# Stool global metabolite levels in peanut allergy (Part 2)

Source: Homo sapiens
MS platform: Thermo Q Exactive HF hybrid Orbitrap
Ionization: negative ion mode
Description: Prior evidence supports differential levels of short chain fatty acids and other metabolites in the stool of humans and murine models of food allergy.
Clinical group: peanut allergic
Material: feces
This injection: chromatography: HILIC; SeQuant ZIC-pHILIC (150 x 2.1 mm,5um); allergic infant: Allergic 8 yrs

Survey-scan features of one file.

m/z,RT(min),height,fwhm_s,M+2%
114.935,8.21,5.1e4,8,-
169.061,8.21,4.5e4,15,-
339.156,8.21,4.2e4,21,-
245.066,8.24,1.3e5,38,-
131.070,8.24,1.2e5,11,-
124.990,8.24,9.5e4,11,-
114.547,8.24,7.4e4,12,-
119.034,8.24,7.4e4,21,-
171.138,8.24,6.0e4,22,-
314.124,8.24,5.3e4,24,-
261.061,8.24,4.5e4,37,-
386.145,8.24,4.0e4,29,-
99.044,8.26,1.3e5,14,-
116.071,8.26,1.1e5,11,-
124.991,8.26,8.5e4,11,-
295.129,8.26,6.9e4,18,-
203.029,8.26,6.5e4,16,-
194.012,8.26,5.4e4,14,-
203.136,8.26,4.2e4,11,-
129.091,8.26,4.1e4,25,-
276.091,8.29,8.3e4,14,-
271.093,8.29,6.4e4,33,-
167.034,8.29,6.0e4,12,-
174.076,8.29,5.9e4,28,-
265.093,8.31,9.5e4,117,-
267.098,8.31,8.3e4,19,-
169.017,8.31,7.2e4,14,-
180.066,8.31,7.0e4,17,-
256.094,8.31,5.2e4,22,-
224.056,8.31,4.2e4,21,-
149.042,8.31,4.0e4,6,-
121.029,8.33,1.4e5,20,-
225.064,8.33,1.3e5,22,-
287.077,8.33,1.1e5,22,-
125.035,8.33,1.0e5,16,-
116.071,8.33,8.7e4,15,-
238.108,8.33,8.7e4,16,-
215.092,8.33,7.1e4,17,-
135.065,8.33,6.7e4,13,-
259.072,8.33,6.7e4,18,-
